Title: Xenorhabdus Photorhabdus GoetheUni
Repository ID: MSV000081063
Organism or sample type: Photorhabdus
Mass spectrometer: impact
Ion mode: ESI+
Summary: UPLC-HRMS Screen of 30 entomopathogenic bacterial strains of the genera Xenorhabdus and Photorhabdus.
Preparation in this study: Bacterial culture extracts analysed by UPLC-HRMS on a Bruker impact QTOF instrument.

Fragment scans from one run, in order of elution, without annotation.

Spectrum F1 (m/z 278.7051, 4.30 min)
Strong, 50-100%: 116.0684; 120.0786; 129.1003; 131.0473; 141.1003 | Medium, 10-50%: 97.0980; 98.0581; 102.0519; 105.0691; 110.0698; 127.0862; 130.0474; 130.0638; 147.1137; 156.0770; 169.0987; 170.0557; 181.1323; 183.1501; 188.0713; 197.1657; 201.0455; 211.1468; 215.1392; 221.0899; 226.1525; 245.1108; 278.7028

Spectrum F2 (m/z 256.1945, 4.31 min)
Strong, 50-100%: 130.0631; 175.0867 | Medium, 10-50%: 97.0724; 109.0741; 110.0699; 112.0858; 116.0672; 120.0804; 131.0681; 132.0805; 133.0464; 134.0950; 136.0744; 144.0804; 152.0778; 154.0949; 157.0758; 158.0610; 162.0541; 170.0614; 176.0903; 188.1506; 214.0590; 225.0910; 225.1705; 233.1762; 253.1675; 256.1934

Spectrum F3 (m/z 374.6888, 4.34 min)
Strong, 50-100%: 167.0815; 244.1653; 372.2377 | Medium, 10-50%: 147.1113; 185.0916; 215.0854; 217.1332; 233.0951; 245.1500; 279.1974; 372.7389 | Weak, 0-10%: 102.0531; 104.0512; 126.1012; 129.1009; 130.0854; 159.0915; 168.0838; 186.0948; 188.0706; 218.1369; 226.1546; 243.0797; 245.1287; 245.1673; 261.0899; 279.6994; 340.1324

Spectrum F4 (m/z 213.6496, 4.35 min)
Strong, 50-100%: 211.1442 | Medium, 10-50%: 98.0582; 114.0895; 138.1285; 154.0725; 173.0596; 183.1480; 195.0914; 212.1471 | Weak, 0-10%: 99.0606; 120.0789; 126.1014; 127.0850; 128.0690; 139.1282; 147.1267; 152.9201; 153.0847; 155.1559; 156.0842; 162.1338; 165.0994; 166.1228; 167.1541; 183.0754; 185.0728; 197.0735; 210.1584

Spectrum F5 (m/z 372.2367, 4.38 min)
Strong, 50-100%: 167.0815; 244.1651; 372.2372 | Medium, 10-50%: 104.0510; 129.1008; 147.1114; 185.0918; 215.0844; 217.1331; 233.0952; 245.1485; 245.1676; 279.1979 | Weak, 0-10%: 101.1058; 102.0532; 120.0794; 122.0591; 130.0849; 159.0918; 168.0848; 188.0709; 226.1544; 234.0987; 243.0787; 245.1288; 261.0901; 279.7001; 340.1342

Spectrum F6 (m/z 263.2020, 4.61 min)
Strong, 50-100%: 110.0686; 120.0796; 130.0642; 136.0760; 245.1301 | Medium, 10-50%: 98.0602; 115.0853; 118.9445; 121.0869; 126.1020; 129.1014; 137.0474; 156.0779; 157.1075; 168.0395; 170.0604; 176.0598; 188.0707; 195.0814; 211.1475; 215.0882; 217.1321; 224.1098; 237.8293; 238.1657; 239.1067; 256.2115; 263.2002

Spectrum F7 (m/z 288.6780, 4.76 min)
Strong, 50-100%: 110.0696 | Medium, 10-50%: 116.0690; 178.1335; 223.1548; 251.1498 | Weak, 0-10%: 95.0585; 111.0723; 117.0721; 130.0643; 131.0669; 138.0648; 155.0919; 179.1370; 181.1077; 206.1283; 224.1578; 252.1528

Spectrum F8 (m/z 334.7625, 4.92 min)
Strong, 50-100%: 114.0898; 142.0850; 185.1647; 213.1601; 326.2445 | Medium, 10-50%: 230.1972; 327.2471; 334.7625 | Weak, 0-10%: 100.0741; 115.0930; 116.0678; 120.0791; 131.1277; 143.0877; 186.1677; 188.1756; 196.1334; 201.1229; 212.1032; 214.1630; 227.1741; 229.1548; 229.1868; 231.2002; 240.1806; 241.1535; 294.2285; 328.2502

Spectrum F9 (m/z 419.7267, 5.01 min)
Strong, 50-100%: 230.1131 | Medium, 10-50%: 155.0803; 183.1487; 213.0865; 217.1333; 337.2227; 365.2179 | Weak, 0-10%: 120.0791; 133.0589; 156.0837; 184.1515; 211.1440; 214.0897; 218.1369; 231.1166; 232.1180; 240.1703; 245.1282; 246.1316; 252.1341; 253.1368; 302.1494; 338.2256; 342.1816; 366.2205; 399.2024; 400.2055

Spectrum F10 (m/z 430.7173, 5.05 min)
Strong, 50-100%: 217.1341; 230.1129; 244.1653; 409.2916; 430.7163 | Medium, 10-50%: 116.0689; 120.0788; 129.1005; 133.0608; 183.1493; 215.1377; 218.1369; 229.1566; 231.1158; 243.1330; 245.1295; 337.2217; 365.2183; 367.2709; 399.1993; 410.2948; 427.3028; 428.3054 | Weak, 0-10%: 104.0518; 130.0850; 147.1124; 263.1380; 366.2136

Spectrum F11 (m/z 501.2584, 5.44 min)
Strong, 50-100%: 230.1132 | Medium, 10-50%: 215.1385 | Weak, 0-10%: 116.0688; 120.0784; 133.0600; 155.0798; 173.1282; 183.1488; 185.1639; 201.1234; 212.1036; 213.0868; 226.1192; 229.1550; 231.1162; 233.1281; 244.1278; 245.1285; 252.1333; 261.1238; 330.1624; 337.2240; 340.1604; 365.2182; 408.1920; 435.2306; 453.2439; 501.2603

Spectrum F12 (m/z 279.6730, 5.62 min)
Strong, 50-100%: 95.0824; 105.0679; 109.0972; 120.0801; 121.0254; 129.0667; 152.0696; 190.0814; 201.0494; 248.2564 | Medium, 10-50%: 97.1002; 102.0531; 113.0596; 135.1150; 146.9766; 147.1140; 149.1290; 153.1231; 164.1489; 167.1159; 199.1439; 223.1512; 238.0836; 247.2444; 261.2209; 268.1415; 273.1989; 276.2300

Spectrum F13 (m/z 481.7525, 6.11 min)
Strong, 50-100%: 116.0691; 120.0794 | Medium, 10-50%: 104.0512; 110.0700; 136.0754; 171.1143; 183.1471; 217.1316; 223.1076; 227.1040; 229.1530; 244.1279; 245.1286; 246.1295; 326.1712; 441.2942; 444.2324; 471.2247; 472.2231; 478.2684 | Weak, 0-10%: 170.0813; 226.1536; 231.1164; 268.1650; 359.1862; 368.1996; 472.2619; 479.2304

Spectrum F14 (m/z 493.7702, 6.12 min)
Strong, 50-100%: 116.0690 | Medium, 10-50%: 136.0748; 229.1538; 235.1436; 263.1404; 337.2234; 365.2161; 379.6979; 399.2029; 480.2832 | Weak, 0-10%: 117.0725; 120.0795; 127.0868; 155.0807; 171.1476; 183.1486; 185.1622; 215.1382; 217.1316; 230.1589; 245.1271; 252.1366; 291.1738; 360.1914; 366.2230; 383.2316; 400.7498; 436.2402

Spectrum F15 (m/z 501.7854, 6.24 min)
Strong, 50-100%: 229.1534 | Medium, 10-50%: 110.0712; 116.0700; 120.0807; 128.0692; 136.0742; 155.0813; 183.1469; 185.1644; 213.1579; 217.1329; 230.1555; 245.1270; 245.1905; 263.1369; 270.1461; 286.1760; 383.2281; 399.1938; 408.1916 | Weak, 0-10%: 127.0846; 229.2396; 247.1311; 261.1260; 302.1509; 325.1835; 379.7402; 422.2378

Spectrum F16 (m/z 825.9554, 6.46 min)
Strong, 50-100%: 244.1293; 344.1814; 360.1917; 707.8931; 725.4214; 821.4184; 822.4211 | Medium, 10-50%: 200.1401; 215.1391; 227.1017; 229.1540; 230.1122; 263.1411; 283.1055; 326.2059; 337.2229; 345.1861; 361.1947; 440.2495; 496.3139; 583.3237; 626.3491; 707.3989; 708.3981; 708.8918; 726.4222; 793.4348; 823.4277

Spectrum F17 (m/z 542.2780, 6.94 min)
Strong, 50-100%: 116.0697; 211.1419; 229.1548; 245.1117; 485.7385 | Medium, 10-50%: 124.0796; 132.0985; 177.1096; 188.0898; 211.1821; 213.0875; 215.1403; 244.1298; 255.1322; 302.8521; 342.1772; 353.2129; 360.1894; 365.2180; 372.2009; 386.2151; 451.7497; 455.2643; 486.2611; 489.4963; 501.6661; 528.2852; 529.2852

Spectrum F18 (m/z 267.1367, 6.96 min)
Strong, 50-100%: 256.0361 | Medium, 10-50%: 200.0468; 228.0414 | Weak, 0-10%: 115.0523; 126.0459; 144.0552; 154.0395; 155.0480; 159.0432; 171.0443; 172.0514; 173.0588; 182.0337; 183.0432; 186.0309; 187.0364; 199.0391; 201.0525; 207.0793; 211.0394; 224.0838; 225.0877; 227.0340; 229.0453; 239.0342; 241.0490; 255.0281; 257.0395

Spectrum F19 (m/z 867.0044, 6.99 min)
Strong, 50-100%: 473.2756 | Medium, 10-50%: 245.1296; 344.1794; 376.2216; 474.2783 | Weak, 0-10%: 120.0789; 195.1109; 197.1285; 211.1446; 217.1321; 228.1351; 229.1547; 230.1147; 279.1706; 308.1958; 325.1841; 342.1833; 360.1917; 361.1945; 365.2172; 395.2705; 473.3396; 475.2813; 519.2952; 537.2984; 572.3428; 594.0286; 638.3470

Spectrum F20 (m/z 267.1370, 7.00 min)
Strong, 50-100%: 256.0364 | Medium, 10-50%: 200.0464; 228.0418 | Weak, 0-10%: 115.0520; 116.0582; 144.0587; 159.0427; 171.0445; 172.0535; 178.0786; 179.0850; 183.0439; 186.0320; 187.0365; 199.0356; 201.0511; 211.0355; 224.0841; 225.0926; 226.0961; 227.0342; 229.0477; 239.0327; 241.0483; 242.0547; 255.0283; 257.0392; 267.1361

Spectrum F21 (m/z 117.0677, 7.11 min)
Strong, 50-100%: 115.0520 | Medium, 10-50%: 117.0676 | Weak, 0-10%: 101.0375; 113.1057; 114.0895; 115.1347

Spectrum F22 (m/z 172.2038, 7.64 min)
Strong, 50-100%: 107.0485; 126.0934; 135.0895; 167.0618; 172.2060 | Medium, 10-50%: 97.9698; 103.0524; 104.9179; 105.9842; 107.0849; 112.9558; 113.0658; 116.0539; 117.0748; 117.1202; 123.0790; 124.0898; 125.9607; 130.0631; 131.9721; 143.0644; 143.1169; 155.0109; 158.0781; 167.0806; 170.0576 | Weak, 0-10%: 118.9650

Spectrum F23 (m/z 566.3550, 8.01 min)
Strong, 50-100%: 356.2536 | Medium, 10-50%: 357.2570 | Weak, 0-10%: 101.0701; 102.0649; 109.0734; 116.0804; 129.1014; 130.0852; 131.0887; 133.0847; 138.0925; 140.0908; 144.0766; 146.0910; 147.1114; 177.1124; 182.1551; 197.1301; 200.1687; 212.1377; 227.1767; 230.1503; 293.2206; 311.2324; 358.2573; 420.2455; 564.0063; 566.3527

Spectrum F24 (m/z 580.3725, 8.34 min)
Strong, 50-100%: 356.2535; 370.2695 | Medium, 10-50%: 133.0844; 230.1490; 357.2586; 371.2735; 580.3709 | Weak, 0-10%: 101.0689; 102.0655; 109.0741; 124.0792; 129.0985; 130.0862; 131.0871; 134.0880; 138.0929; 146.0935; 147.1105; 153.1011; 168.1064; 177.1115; 196.1698; 293.2229; 307.2358; 311.2331; 325.2477; 372.2737; 434.2639

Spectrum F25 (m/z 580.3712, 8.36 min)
Strong, 50-100%: 356.2538; 370.2696 | Medium, 10-50%: 371.2720; 580.3704 | Weak, 0-10%: 101.0683; 102.0662; 109.0735; 124.0789; 129.1001; 130.0841; 131.0865; 133.0850; 147.1104; 177.1113; 182.1534; 196.1699; 214.1791; 227.1739; 230.1499; 241.1900; 293.2223; 307.2386; 311.2312; 325.2484; 357.2562; 358.2617; 372.2774; 434.2635

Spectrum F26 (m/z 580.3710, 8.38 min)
Strong, 50-100%: 356.2536; 370.2694 | Medium, 10-50%: 133.0847; 357.2574; 371.2729 | Weak, 0-10%: 101.0580; 101.0698; 102.0662; 103.0737; 109.0739; 124.0790; 129.0993; 130.0855; 131.0871; 146.0911; 147.1111; 168.1048; 177.1125; 196.1707; 230.1496; 241.1901; 293.2226; 307.2381; 311.2342; 325.2465; 372.2776; 434.2643; 580.3701

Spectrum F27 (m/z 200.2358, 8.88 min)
Strong, 50-100%: 98.0568; 114.9691; 115.9772; 124.1092; 128.9499; 200.2353 | Medium, 10-50%: 96.9592; 97.0413; 97.9336; 97.9670; 101.9407; 103.0524; 103.9712; 105.0317; 110.9573; 111.0898; 114.9558; 116.9523; 118.9380; 124.9663; 131.9723; 141.1375; 143.0784; 147.0169; 148.9736; 154.0724; 157.9982; 174.1039

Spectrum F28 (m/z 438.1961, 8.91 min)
Strong, 50-100%: 268.2620; 438.1962 | Medium, 10-50%: 228.1595; 269.2683 | Weak, 0-10%: 108.0879; 113.9580; 120.0856; 135.0793; 155.9822; 157.0523; 157.0760; 161.0950; 162.9471; 182.1544; 200.2420; 211.0526; 228.1836; 237.8804; 240.1421; 242.1837; 270.2639; 303.1181; 304.1278; 305.1206; 329.1895; 338.1510; 352.4230; 355.2254

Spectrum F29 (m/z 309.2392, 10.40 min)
Strong, 50-100%: 105.0683; 139.1095; 309.2405 | Medium, 10-50%: 95.0844; 97.0971; 99.1166; 110.9739; 111.0774; 111.1138; 118.0756; 121.0985; 126.0824; 130.0904; 135.1167; 141.0008; 141.1620; 150.0636; 152.9950; 167.1432; 189.0280; 195.1600; 206.1110; 208.1690; 209.1725; 233.2275; 252.2440; 267.1007; 277.2155

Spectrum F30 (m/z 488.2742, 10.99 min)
Strong, 50-100%: 264.1562; 488.2736 | Medium, 10-50%: 242.1747; 247.1072 | Weak, 0-10%: 116.0674; 129.0683; 133.0857; 134.9805; 147.9985; 175.0379; 180.0980; 182.1529; 183.1586; 221.1383; 243.1788; 248.1073; 252.7193; 265.1161; 265.1614; 266.1635; 282.1653; 295.8476; 320.2330; 342.8172; 374.2743; 376.1490; 377.1460; 378.1543

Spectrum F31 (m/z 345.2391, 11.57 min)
Strong, 50-100%: 341.2654 | Medium, 10-50%: 145.0007; 185.0790; 342.2687; 343.2728; 345.2410 | Weak, 0-10%: 106.0722; 106.0850; 129.9868; 132.8774; 133.0837; 146.9049; 156.0772; 157.0954; 162.9068; 184.8888; 198.1797; 204.8674; 205.1040; 222.9397; 225.9254; 227.8847; 254.9190; 258.8732; 260.8882; 278.1302; 297.9664; 343.2563

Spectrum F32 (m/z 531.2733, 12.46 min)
Strong, 50-100%: 119.0840 | Medium, 10-50%: 133.0633; 141.1126 | Weak, 0-10%: 95.0826; 98.0720; 104.0579; 107.9641; 111.0419; 112.0843; 120.0874; 129.0532; 133.0857; 134.0648; 135.0794; 142.1152; 171.1173; 207.1012; 263.1281; 264.1320; 397.1989; 531.2802

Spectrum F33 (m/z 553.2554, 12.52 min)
Strong, 50-100%: 553.2558 | Medium, 10-50%: 119.0835; 120.0876 | Weak, 0-10%: 108.0888; 111.0414; 117.0679; 121.0919; 133.0633; 133.0869; 134.0657; 135.0787; 136.0830; 144.0792; 150.1000; 157.0968; 158.1046; 175.0962; 201.1343; 226.9532; 233.1132; 261.1038; 263.1273; 264.1310; 265.1352; 265.9547; 398.2012; 419.1824; 532.2604

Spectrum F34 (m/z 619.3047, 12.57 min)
Strong, 50-100%: 619.3065 | Medium, 10-50%: 119.0843 | Weak, 0-10%: 120.0872; 129.0882; 130.0553; 133.0618; 133.0833; 177.0761; 226.0933; 283.2772; 283.2916; 284.2818; 292.2549; 300.9115; 312.1680; 318.9238; 319.9195; 338.2992; 353.2645; 383.2089; 437.1951; 444.2192; 461.8951; 462.2367; 485.2385; 598.3270; 599.3276; 601.2961

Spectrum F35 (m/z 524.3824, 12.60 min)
Strong, 50-100%: 239.2362; 313.2730; 359.2436 | Medium, 10-50%: 95.0832; 240.1299; 241.0235; 314.2769; 331.2838; 357.7458; 358.2440; 359.7471; 360.2432; 360.7439; 387.2027; 405.2149; 461.2415; 479.2496; 481.2488 | Weak, 0-10%: 109.0990; 123.1144; 240.2389; 327.1995; 358.7449; 361.2440; 388.2067; 389.2009; 403.2149; 407.2092

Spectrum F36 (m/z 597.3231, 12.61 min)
Strong, 50-100%: 119.0834 | Medium, 10-50%: 95.0827; 97.0260; 124.0792; 129.9857; 133.0829; 137.0579; 152.0566; 175.0775; 175.1335; 177.1108; 186.0941; 194.1177; 221.1355; 262.1157; 264.0975; 265.1619; 270.2801; 271.2787; 313.2716; 325.2729; 339.2913; 341.3044; 342.3092; 353.2680; 580.5428; 593.3779; 595.4539

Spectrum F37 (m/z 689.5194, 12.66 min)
Strong, 50-100%: 353.2653; 354.2691; 355.2714 | Medium, 10-50%: 226.9522; 239.2371; 313.2733; 359.2441; 359.7460; 360.2422; 524.3837; 524.8851 | Weak, 0-10%: 119.0825; 158.9640; 177.1129; 241.1244; 295.1168; 331.2822; 356.2740; 357.7461; 358.2447; 360.7446; 361.2442; 479.2498; 523.3860; 525.3850; 525.8807; 541.3174; 685.4315

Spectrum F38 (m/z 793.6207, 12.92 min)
Strong, 50-100%: 221.1747; 250.1772 | Medium, 10-50%: 206.1509; 222.1804; 251.1798; 266.1721; 362.3003; 406.2921; 408.3081 | Weak, 0-10%: 129.9863; 136.0724; 137.0804; 150.0899; 158.9634; 184.8887; 192.1349; 220.1685; 223.1776; 226.9518; 248.1576; 249.1674; 301.2089; 363.3036; 405.2049; 406.3240; 407.2997; 409.3095; 441.2943

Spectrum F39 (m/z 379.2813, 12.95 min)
Strong, 50-100%: 379.2784 | Medium, 10-50%: 97.1010; 135.1097; 141.1128; 147.0537; 151.0949; 153.0204; 154.9967; 158.9622; 175.0955; 177.1147; 195.1221; 213.2233; 220.1120; 226.9272; 239.1514; 243.9394; 277.2562; 293.7979; 300.7659; 308.8669; 313.2128; 314.2149; 344.0450; 358.2463; 363.2748; 376.2856; 377.2927

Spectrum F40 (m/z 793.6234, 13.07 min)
Strong, 50-100%: 221.1743; 250.1776 | Medium, 10-50%: 220.1671; 222.1792; 266.1725; 362.3020; 408.3091 | Weak, 0-10%: 108.0403; 122.0579; 129.9862; 136.0720; 137.0786; 150.0881; 151.0945; 158.9625; 164.1046; 178.1195; 206.1515; 207.1527; 226.9530; 248.1613; 249.1698; 251.1813; 267.1771; 294.1691; 295.1729; 363.3102; 409.3058

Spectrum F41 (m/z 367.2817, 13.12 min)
Strong, 50-100%: 184.8916; 367.2792 | Medium, 10-50%: 104.0766; 105.0691; 109.0995; 126.9689; 137.9563; 150.9760; 158.9645; 165.0916; 197.0629; 215.2360; 237.9016; 252.8762; 254.2567; 256.0338; 264.0970; 267.0051; 272.8749; 281.0504; 318.2869; 322.3105; 326.2376; 341.1688; 355.0692; 364.2303; 365.1370; 365.3051

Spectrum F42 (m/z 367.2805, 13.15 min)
Strong, 50-100%: 367.2814 | Medium, 10-50%: 112.0858; 119.0425; 123.1153; 133.0848; 158.0107; 158.9615; 161.1286; 184.8897; 186.8848; 187.0985; 191.0234; 221.0085; 245.8889; 252.8788; 255.0879; 269.1857; 295.1960; 310.3101; 324.2864; 328.2959; 330.3012; 333.3124; 348.1042; 363.2469 | Weak, 0-10%: 145.9617; 263.8965; 329.1788

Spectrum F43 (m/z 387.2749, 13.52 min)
Strong, 50-100%: 184.8887; 241.0211; 385.2939 | Medium, 10-50%: 95.0839; 104.9464; 107.9653; 121.0121; 129.9856; 141.1148; 145.0095; 155.0159; 157.0963; 171.0090; 176.9774; 177.0496; 182.8954; 185.8894; 208.9947; 210.9897; 223.1500; 233.0336; 267.2693; 269.1597; 341.3160; 349.1914; 383.3122; 384.2030; 387.2759

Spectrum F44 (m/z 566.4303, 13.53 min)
Strong, 50-100%: 226.9503 | Medium, 10-50%: 158.9634; 362.9259; 430.9127 | Weak, 0-10%: 107.9663; 117.0874; 158.9809; 177.1148; 210.9904; 219.2082; 252.8751; 261.7049; 263.2352; 294.9366; 315.2251; 323.3275; 327.2365; 328.1910; 364.8972; 369.3612; 371.2221; 414.7771; 436.0432; 474.0528; 498.9019; 562.5391; 563.5625; 564.6083

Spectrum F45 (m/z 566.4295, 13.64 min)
Strong, 50-100%: 387.2755 | Medium, 10-50%: 95.0834; 133.0856; 254.1426; 255.1444; 267.2678; 341.3030; 387.7783; 388.2729; 388.7773; 389.2747; 433.2444; 507.2844 | Weak, 0-10%: 99.1153; 101.0948; 241.0206; 268.2686; 342.3102; 359.3116; 385.7776; 386.2766; 415.2289; 416.2384; 489.2721; 505.2837; 508.2818; 510.2824; 566.4282

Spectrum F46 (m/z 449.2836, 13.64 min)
Strong, 50-100%: 381.3001 | Medium, 10-50%: 95.0824; 102.0633; 133.0860; 334.3531; 337.2118; 370.3427; 382.2987 | Weak, 0-10%: 138.9678; 145.0512; 149.0205; 154.9357; 159.1187; 161.0787; 196.1730; 212.1502; 213.1599; 250.1007; 297.2878; 319.1340; 335.1967; 367.2445; 370.2185; 381.3471; 401.3451; 404.2856; 413.3233; 445.3208

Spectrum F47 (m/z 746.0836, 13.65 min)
Strong, 50-100%: 381.2976; 382.3003; 383.3031 | Medium, 10-50%: 384.3059; 387.2760; 387.7773; 388.2747 | Weak, 0-10%: 254.1451; 267.2680; 268.2701; 341.3043; 342.3080; 359.3147; 385.3085; 385.7765; 386.2795; 388.7745; 389.2758; 389.7755; 415.2340; 433.2462; 507.2814; 509.2809; 566.4296; 566.9316; 567.4287; 567.9301; 568.4311

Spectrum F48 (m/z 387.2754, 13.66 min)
Strong, 50-100%: 383.3059; 385.2915 | Medium, 10-50%: 95.0826; 100.9718; 103.0373; 116.9454; 132.9611; 133.0318; 133.0850; 148.9699; 149.0217; 150.9707; 152.9870; 168.9778; 170.9925; 176.9812; 187.0627; 193.0518; 208.9971; 229.0006; 241.0217; 243.0158; 245.0387; 339.1973; 340.2002; 341.3023; 347.1968; 377.2132

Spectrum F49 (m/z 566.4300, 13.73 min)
Strong, 50-100%: 226.9508 | Medium, 10-50%: 158.9622; 294.9376; 362.9264; 387.2750; 388.2755; 430.9122 | Weak, 0-10%: 109.0968; 213.0727; 232.8950; 254.1455; 255.1458; 267.2692; 341.3048; 342.3015; 366.9712; 371.2333; 386.2796; 387.7763; 389.2722; 415.2386; 424.2434; 489.2749; 507.2820; 509.2795; 563.3626; 564.6063; 566.4327

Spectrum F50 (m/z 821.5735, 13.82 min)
Strong, 50-100%: 119.0839; 141.1122 | Medium, 10-50%: 112.0851; 681.4699; 722.4993 | Weak, 0-10%: 98.0691; 111.0422; 120.0870; 129.0535; 133.0639; 135.0804; 142.1145; 146.0954; 147.0968; 158.9656; 226.9506; 413.3239; 545.3818; 547.3922; 588.4297; 589.4288; 679.4550; 680.4548; 682.4750; 723.5001; 724.5071; 751.5250; 821.5761

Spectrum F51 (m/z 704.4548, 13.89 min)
Strong, 50-100%: 704.4564 | Medium, 10-50%: 119.0842; 120.0874 | Weak, 0-10%: 121.0911; 129.0540; 135.0805; 158.9640; 226.9519; 362.9256; 419.1822; 682.4769; 683.4776; 684.4786
